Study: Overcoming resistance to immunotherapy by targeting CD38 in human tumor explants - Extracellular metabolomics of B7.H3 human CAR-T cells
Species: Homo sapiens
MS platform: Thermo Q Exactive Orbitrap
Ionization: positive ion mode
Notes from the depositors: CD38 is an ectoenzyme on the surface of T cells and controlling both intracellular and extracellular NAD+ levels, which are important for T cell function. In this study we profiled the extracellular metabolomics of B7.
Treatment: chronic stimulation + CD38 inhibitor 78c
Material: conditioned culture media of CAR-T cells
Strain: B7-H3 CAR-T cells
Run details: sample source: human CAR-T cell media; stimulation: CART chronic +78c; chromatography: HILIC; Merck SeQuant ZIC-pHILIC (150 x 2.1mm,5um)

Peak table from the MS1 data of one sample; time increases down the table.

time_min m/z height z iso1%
6.36 155.075 2.2e5 - -
6.38 142.098 1.6e6 1 8
6.38 218.121 4.4e5 - -
6.38 205.082 3.5e5 - -
6.38 100.051 3.5e5 - -
6.38 189.068 3.0e5 - -
6.38 191.085 2.5e5 - -
6.40 294.101 1.7e6 - -
6.40 138.055 1.3e6 - -
6.40 133.037 4.9e5 - -
6.40 107.061 2.2e5 - -
6.42 172.108 6.4e5 - -
6.44 184.108 1.1e6 1 15
6.44 253.080 3.4e5 - -
6.44 150.073 2.9e5 - -
6.44 150.039 2.5e5 - -
6.44 217.118 2.5e5 - -
6.44 208.108 2.3e5 - -
6.45 167.082 1.7e6 1 10
6.45 213.124 4.0e5 - -
6.45 295.104 2.6e5 - -
6.45 174.113 2.3e5 - -
6.47 74.060 3.1e5 - -
6.47 168.150 2.6e5 - -
6.47 150.011 2.0e5 - -
6.49 270.135 3.0e5 - -
6.51 253.109 4.0e5 - -
6.53 158.081 1.2e6 1 10
6.53 178.123 8.2e5 - -
6.53 151.123 7.6e5 - -
6.53 374.109 4.4e5 - -
6.53 314.107 3.4e5 - -
6.55 90.055 1.9e6 - -
6.55 487.179 1.9e6 1 20
6.55 90.091 1.4e6 - -
6.55 204.087 7.6e5 - -
6.55 509.219 7.6e5 1 27
6.55 261.108 4.1e5 - -
6.55 221.113 4.0e5 - -
6.55 307.076 3.7e5 - -
6.55 273.108 3.0e5 - -
6.55 230.102 3.0e5 - -
6.55 113.048 3.0e5 - -
6.55 130.061 2.4e5 - -
6.55 374.137 2.1e5 - -
6.57 266.075 1.5e6 - -
6.57 159.077 1.2e6 1 8
6.57 232.082 1.1e6 1 11
6.57 348.067 4.1e5 - -
6.57 245.113 2.3e5 - -
6.57 229.099 2.3e5 - -
6.59 687.215 3.2e5 - -
6.61 168.077 7.3e5 - -
6.61 178.108 2.6e5 - -
6.61 338.342 2.1e5 - -
6.63 333.090 5.1e5 - -
6.63 189.087 4.8e5 - -
6.63 107.967 4.3e5 - -
6.63 181.029 2.2e5 - -
6.65 127.087 1.1e6 - -
6.65 165.051 1.0e6 - -
6.65 119.082 8.9e5 - -
6.65 219.098 7.4e5 - -
6.65 166.108 7.2e5 - -
6.65 258.991 4.3e5 - -
6.65 413.142 3.3e5 - -
6.65 226.180 3.2e5 - -
6.65 199.058 2.4e5 - -
6.65 303.119 2.0e5 - -
6.67 239.106 1.2e6 1 10
6.67 227.103 8.7e5 - -
6.67 196.145 4.7e5 - -
6.67 328.160 3.8e5 - -
6.67 275.110 2.0e5 - -
6.69 186.160 1.1e6 1 12
6.69 241.080 6.9e5 - -
6.69 325.038 6.2e5 - -
6.69 201.074 5.2e5 - -
6.69 201.040 4.8e5 - -
6.69 210.160 3.3e5 - -
6.69 181.053 3.3e5 - -
6.69 267.123 2.2e5 - -
6.71 302.121 1.6e6 - -
6.71 410.105 1.2e6 1 21
6.71 158.154 1.0e6 1 10
6.71 303.056 9.6e5 1 14
6.71 539.148 5.2e5 - -
6.71 164.092 5.1e5 - -
6.71 331.064 4.4e5 - -
6.71 247.093 3.7e5 - -
6.71 322.088 3.6e5 - -
6.71 215.041 3.6e5 - -
6.71 451.131 3.3e5 - -
6.71 253.067 3.1e5 - -
6.71 203.035 2.7e5 - -
6.71 341.083 2.6e5 - -
6.71 306.135 2.4e5 - -
6.71 267.059 2.3e5 - -
6.71 189.988 2.2e5 - -
6.73 244.118 1.8e6 1 10
6.73 216.123 1.7e6 1 9
6.73 259.092 1.2e6 1 12
6.73 242.114 1.1e6 - -
6.73 84.044 1.1e6 - -
6.73 123.055 1.0e6 - -
6.73 152.032 9.2e5 - -
6.73 211.069 8.8e5 - -
6.73 187.072 8.6e5 - -
6.73 160.097 8.2e5 - -
6.73 261.121 7.9e5 - -
6.73 198.077 7.8e5 - -
6.73 234.134 7.4e5 - -
6.73 384.113 7.3e5 - -
6.73 358.125 7.3e5 1 17
6.73 272.135 5.6e5 - -
6.73 214.083 5.5e5 - -
6.73 287.087 4.8e5 - -
6.73 349.140 4.7e5 - -
6.73 180.066 4.6e5 - -
6.73 311.147 4.2e5 - -
6.73 281.074 3.8e5 - -
6.73 369.112 3.7e5 - -
6.73 172.024 3.7e5 - -
6.73 174.076 3.6e5 - -
6.73 229.155 2.9e5 - -
6.73 188.092 2.8e5 - -
6.73 272.088 2.6e5 - -
6.73 142.086 2.4e5 - -
6.73 105.042 2.4e5 - -
6.73 289.103 2.4e5 - -
6.73 338.066 2.3e5 - -
6.73 273.072 2.2e5 - -
6.73 191.103 2.1e5 - -
6.73 184.060 2.0e5 - -
6.73 267.109 2.0e5 - -
6.74 199.072 2.2e6 1 10
6.74 201.087 2.1e6 1 9
6.74 109.040 1.4e6 - -
6.74 144.066 1.2e6 - -
6.74 275.088 1.1e6 - -
6.74 198.088 1.0e6 - -
6.74 162.076 7.1e5 - -
6.74 212.103 5.6e5 - -
6.74 216.098 4.8e5 - -
6.74 154.086 4.5e5 - -
6.74 220.082 4.4e5 - -
6.74 236.055 4.1e5 - -
6.74 209.092 2.9e5 - -
6.74 340.114 2.8e5 - -
6.74 206.066 2.7e5 - -
6.74 277.103 2.4e5 - -
6.74 230.066 2.3e5 - -
6.74 278.075 2.3e5 - -
6.74 192.087 2.2e5 - -
6.74 200.128 2.2e5 - -
6.74 121.076 2.1e5 - -
6.74 73.029 2.0e5 - -
6.74 218.103 2.0e5 - -
6.76 186.040 3.0e5 - -
6.76 155.045 2.9e5 - -
6.76 200.055 2.7e5 - -
6.76 317.098 2.2e5 - -
6.76 283.092 2.1e5 - -
6.76 176.128 2.1e5 - -
6.78 136.043 1.7e6 - -
6.78 237.087 1.5e6 1 12
6.78 213.033 1.2e6 - -
6.78 284.113 7.5e5 1 23
6.78 250.092 7.3e5 - -
6.78 229.082 4.9e5 - -
6.78 177.087 4.4e5 - -
6.78 149.071 4.0e5 - -
6.78 227.064 3.2e5 - -
6.78 274.080 2.1e5 - -
6.80 227.086 2.0e6 - -
6.80 152.057 1.9e6 - -
6.80 154.050 1.1e6 - -
6.80 121.040 9.1e5 - -
6.80 344.134 8.0e5 - -
6.80 169.058 7.5e5 - -
6.80 137.071 6.1e5 - -
6.80 205.104 5.2e5 - -
6.80 214.071 4.8e5 - -
6.80 186.076 4.4e5 - -
6.80 258.108 4.0e5 - -
6.80 187.058 3.5e5 - -
6.80 193.134 3.3e5 - -
6.80 391.087 2.6e5 - -
6.80 145.072 2.4e5 - -
6.80 195.077 2.3e5 - -
6.80 168.066 2.1e5 - -
6.80 383.218 2.1e5 - -
6.80 192.033 2.0e5 - -
6.82 129.066 2.1e6 - -
6.82 286.104 4.3e5 - -
6.82 222.097 3.7e5 - -
6.82 180.077 2.3e5 - -
6.82 133.072 2.1e5 - -
6.84 147.077 1.7e6 - -
6.84 234.077 1.5e6 1 10
